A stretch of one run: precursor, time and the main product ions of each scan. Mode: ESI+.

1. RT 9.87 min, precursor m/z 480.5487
m/z	480.5503	322.8935	211.0924	128.9512	158.9756	441.2961	200.9528	129.9838	415.2253	305.1841	302.1842	478.4085	227.0519	323.1474	258.2759	107.9691	311.2108	381.2027
RA	100.0	5.4	5.3	4.9	4.9	4.9	4.8	4.5	4.5	4.2	4.1	4.1	4.0	4.0	3.9	3.8	3.8	3.7

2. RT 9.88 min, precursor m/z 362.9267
m/z	158.9635	361.2360	100.9372	179.1420	240.0584	307.2209	209.1161	346.2041	247.1277	251.0853
RA	100.0	70.1	55.1	46.5	44.1	41.7	38.6	35.4	29.1	27.6

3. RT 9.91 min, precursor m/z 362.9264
m/z	158.9684	135.1199	164.9215	149.0239	152.1349	218.0384	230.0695	179.1444	123.0780	221.1112	346.2037	303.1494	361.1700	240.0551	344.2377	260.1272	102.9525	150.1190
RA	100.0	44.6	44.6	43.2	41.0	36.7	36.7	35.2	34.5	34.5	34.5	33.8	33.8	33.1	31.7	29.5	28.8	28.8

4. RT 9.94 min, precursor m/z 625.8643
m/z	200.9531	226.9536	216.9234	434.8723	353.9150	357.1459	311.3049	280.9051	546.8589	622.4301	336.9025	241.0707	352.8914	325.0851	364.9774	623.3340	352.0456	286.8939
RA	100.0	56.7	32.6	26.7	23.8	21.2	19.5	18.6	18.6	18.2	17.6	17.3	17.3	16.9	16.9	16.9	16.3	16.0

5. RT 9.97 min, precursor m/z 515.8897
m/z	226.9503	243.9435	394.8915	310.8454	445.3098	362.9199	316.8743	158.9642	390.2898	135.0001	239.0912	210.1073	335.1335	459.4086	176.0681	200.8564	294.9474	514.3069
RA	100.0	71.7	26.0	24.1	21.2	20.3	19.9	19.6	19.6	19.3	19.3	19.0	19.0	18.7	17.7	17.7	17.7	17.4

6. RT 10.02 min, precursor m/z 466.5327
m/z	466.5319	123.0402	302.8198	129.9832	135.0020	301.0562	337.1538	226.9542	311.1673	351.1939	247.0863	196.8679	242.2858	107.9694	226.8981	237.1129	451.1862	329.1734
RA	100.0	9.7	9.7	9.4	9.1	9.0	9.0	8.2	8.1	7.9	7.8	7.5	7.3	7.0	6.7	6.4	6.4	6.3

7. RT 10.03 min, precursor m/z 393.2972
m/z	134.1008	149.0260	265.1421	281.1684	391.2608	207.1348	210.0204	323.2753	158.9575	172.0977	391.2214	198.1295	391.3159	375.0370	331.1880
RA	100.0	70.2	54.8	51.9	45.2	43.3	43.3	43.3	42.3	40.4	38.4	34.6	32.7	26.0	18.3

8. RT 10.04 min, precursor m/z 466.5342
m/z	466.5338	179.1044	107.9653	421.2149	135.0022	149.1257	214.2465	129.9915	446.3889	265.9496	150.1262	226.9523	242.2830	259.1169	123.0426	160.1163	175.9490	244.8861
RA	100.0	11.1	10.9	10.6	10.3	10.3	9.5	9.3	9.3	9.2	8.9	8.9	8.7	8.4	8.1	7.4	7.4	7.4

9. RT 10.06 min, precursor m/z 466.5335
m/z	466.5310	158.9599	162.9465	119.0858	249.1522	252.9645	124.9349	352.1681	129.9878	146.0551	381.2051	292.2916	219.0325	237.1620	357.3370	321.1209	464.2657	295.3173
RA	100.0	17.1	16.4	15.1	13.6	13.1	12.8	12.8	11.6	11.6	11.3	11.1	10.6	10.6	10.6	10.1	10.1	9.6

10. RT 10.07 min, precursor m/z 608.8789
m/z	200.9523	226.9537	336.9228	270.9833	320.8578	444.9611	129.9895	404.9201	227.9551	355.7708	388.8520	280.1552	393.3623	284.9053	606.4475	338.9366	269.8752	269.9536
RA	100.0	24.1	19.6	19.0	15.1	14.7	12.6	12.4	11.8	11.5	11.5	10.6	10.2	9.5	9.5	9.3	9.2	9.2

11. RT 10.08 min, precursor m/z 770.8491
m/z	226.9503	362.9286	294.9397	158.9639	243.9458	464.9660	392.1200	345.2456	360.8602	692.8651	336.9355	615.8246	290.9736	369.8832	255.3223	589.1307	429.8447	430.9156
RA	100.0	64.1	47.6	46.3	36.4	33.3	29.0	27.7	27.7	26.8	26.4	25.1	24.7	23.4	20.8	20.8	20.3	20.3

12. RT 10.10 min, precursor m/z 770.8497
m/z	226.9507	184.0702	362.9235	294.9398	336.9288	199.1342	185.0751	280.8957	394.3109	222.9920	432.9207	431.9068	217.1084	698.4985	430.8494	430.9535	184.1039	420.8732
RA	100.0	33.5	33.3	18.0	17.5	16.2	16.0	15.2	15.0	14.7	14.7	14.4	14.2	14.2	13.9	13.7	13.4	13.4

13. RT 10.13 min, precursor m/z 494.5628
m/z	494.5652	179.1048	235.9140	195.0967	162.0464	171.0996	249.1090	318.7939	247.9889	270.3039	474.3339	309.1251	424.1085	298.8892	447.3449	491.2957	492.5590	200.9524
RA	100.0	9.5	9.3	9.2	8.6	8.5	8.3	8.2	7.6	7.6	7.5	7.2	7.2	6.7	6.7	6.6	6.6	6.4

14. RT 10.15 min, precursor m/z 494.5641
m/z	494.5627	262.0404	242.2926	293.2318	275.9074	262.8528	492.5507	360.0172	107.9757	207.1062	262.0662	492.3185	172.8661	318.7932	252.8667	490.6685	191.0947	134.9999
RA	100.0	10.8	9.1	8.4	8.3	7.8	7.8	7.7	7.5	7.1	6.3	6.1	5.8	5.8	5.7	5.7	5.4	5.3

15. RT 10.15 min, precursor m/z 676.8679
m/z	200.9533	336.9280	320.8575	226.9515	106.9504	378.9088	268.9480	405.0598	393.3263	249.1556	404.9165	430.9259	123.0426	322.8962	135.0091	227.7896	362.9193	390.8319
RA	100.0	42.6	27.5	16.5	13.6	12.4	12.0	12.0	11.6	11.4	10.9	10.9	10.7	10.7	10.1	9.7	9.5	9.3

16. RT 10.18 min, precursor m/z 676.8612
m/z	200.9521	336.9298	253.8774	226.9472	590.8853	404.9175	158.9652	407.1576	321.1430	228.9476	388.8715	403.8434	106.9523	297.1367	237.1502	337.9407	365.0116	401.8822
RA	100.0	23.6	11.4	10.8	10.8	9.6	9.4	9.2	9.1	8.9	8.9	8.9	8.7	8.7	8.5	8.3	8.3	8.0

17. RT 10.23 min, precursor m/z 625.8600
m/z	226.9510	216.9218	158.9636	336.9212	285.9265	294.9362	282.8858	475.7808	377.1939	417.8594	459.2406	243.9509	278.1560	412.9111	311.3006	200.9512	228.9470	283.1503
RA	100.0	74.0	50.7	48.9	39.7	35.6	29.7	28.8	28.3	27.9	26.5	26.0	25.6	25.1	24.2	23.7	23.7	23.7

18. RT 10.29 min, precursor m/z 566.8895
m/z	158.9627	226.9505	243.9404	245.1188	349.2304	191.0775	283.2636	326.1574	294.8618	362.8573	216.9340	295.0396	473.4386	158.9168	121.1006	452.1240	563.8663	294.9363
RA	100.0	85.9	16.4	16.4	16.1	15.8	15.8	15.5	15.2	15.0	14.7	14.7	14.7	14.4	14.1	14.1	14.1	13.8

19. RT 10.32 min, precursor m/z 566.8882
m/z	226.9494	158.9657	227.9548	173.0860	510.2925	536.2990	201.0422	282.3141	290.1353	228.9534	160.9762	296.9447	296.1595	294.9312	316.1302	226.8863	137.0563	312.3202
RA	100.0	57.5	13.7	13.5	10.9	10.9	10.0	10.0	10.0	9.8	9.1	8.9	8.5	8.2	8.2	8.0	7.8	7.7

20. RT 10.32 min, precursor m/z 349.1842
m/z	349.1809	199.1111	332.2028	320.2089	324.1740	198.9960	347.1476	207.0689	148.1115	291.1837	166.9698	223.1190
RA	100.0	15.3	14.5	14.2	14.2	13.7	13.4	12.9	11.8	11.2	8.5	6.0

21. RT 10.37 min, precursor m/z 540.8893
m/z	200.9523	203.0687	197.9764	271.0642	340.9193	135.0070	338.8499	495.3592	173.0790	338.9452	217.1176	538.3130	226.9474	511.3881	337.8579	375.0851	268.9419	201.9568
RA	100.0	17.2	13.7	13.5	12.2	12.0	11.8	11.8	11.1	11.1	10.7	10.5	10.2	10.2	10.0	9.6	9.4	9.1

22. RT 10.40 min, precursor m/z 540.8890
m/z	200.9530	132.9861	135.0073	174.9585	339.1135	257.1322	294.8607	537.3710	184.1689	203.0685	393.2252	268.2633	234.1966	345.2798	367.2365	210.0789	226.9486	322.7866
RA	100.0	15.4	14.9	10.1	9.6	9.4	9.4	8.8	8.5	8.4	8.1	7.9	7.8	7.8	7.5	7.2	7.1	7.1

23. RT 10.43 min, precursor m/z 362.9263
m/z	158.9615	230.0596	180.1523	226.9484	231.0719	185.1279	149.1303	307.1537	179.1407	323.1460	90.9764	276.1087	321.2313	232.0578	149.0307	345.2002	244.1326	123.0733
RA	100.0	43.5	40.1	38.1	35.4	34.7	33.3	32.0	30.6	30.6	29.9	29.3	29.3	28.6	26.5	25.8	24.5	22.4

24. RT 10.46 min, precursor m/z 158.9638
m/z	146.0827	145.0758	131.0883	131.9670	115.0507	143.0713	104.0481	118.0500	131.0598	147.0670	117.0574
RA	100.0	31.4	19.3	17.8	17.6	14.5	14.2	13.9	13.6	11.3	8.8

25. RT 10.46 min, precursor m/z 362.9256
m/z	158.9624	226.9551	90.9736	232.0502	115.0785	191.0725	179.1476	235.2168	147.0018	333.1500	163.1193	150.0237	361.2338	123.1131	247.0927	194.0911	344.2361	231.0630
RA	100.0	51.2	50.0	46.4	45.2	39.3	37.5	37.5	34.5	34.5	33.9	33.4	32.8	32.1	32.1	31.6	27.4	26.2

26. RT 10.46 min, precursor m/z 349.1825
m/z	349.1822	321.1103	333.1682	347.1742	291.1224	235.1100	216.0474	219.1356	151.0541	150.9049	230.0537
RA	100.0	18.6	15.0	15.0	13.5	12.3	9.6	9.3	7.5	6.9	6.3

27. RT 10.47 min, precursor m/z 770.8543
m/z	226.9510	184.0708	430.9167	362.9253	294.9395	519.2232	279.1662	263.1560	432.9646	500.8550	296.9955	498.9000	431.9093	545.9602	767.5413	767.5798	768.4899	158.9549
RA	100.0	25.1	21.0	17.9	16.0	9.5	9.3	8.0	7.9	7.9	7.7	7.7	7.6	7.1	7.1	7.1	7.1	7.0

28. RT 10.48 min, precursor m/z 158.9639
m/z	146.0843	106.0716	119.0760	105.0597	145.0809	131.0615	104.0481	144.0781	115.0575	145.8128
RA	100.0	21.8	16.8	16.2	15.6	15.0	12.8	11.2	9.7	8.1

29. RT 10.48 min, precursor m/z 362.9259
m/z	158.9620	230.0575	148.1169	149.0241	231.0793	242.0579	188.2285	226.9528	193.0784	208.0645	268.0740	104.9718	360.9742	195.8899	361.2503	240.2654	334.1291	240.0619
RA	100.0	23.8	23.5	21.7	20.9	18.8	18.1	17.7	17.0	17.0	17.0	16.3	15.9	15.5	14.8	13.4	13.4	12.3

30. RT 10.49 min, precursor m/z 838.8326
m/z	430.9135	226.9538	362.9255	363.9326	498.9107	158.9665	265.9569	634.9059	297.0104	744.9095	835.6386	173.0760	268.9675	294.9389	836.0759	366.8930	565.8140	447.8842
RA	100.0	79.6	63.1	36.9	31.0	28.5	26.8	19.0	18.7	18.2	17.9	17.0	17.0	17.0	16.5	16.2	16.2	15.9

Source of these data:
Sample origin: Acropora yongei
Instrument: maXis
Sample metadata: material: coral tissue extract; extract: 70% methanol; method: C18 UPLC, positive ESI, maXis Q-TOF
Study: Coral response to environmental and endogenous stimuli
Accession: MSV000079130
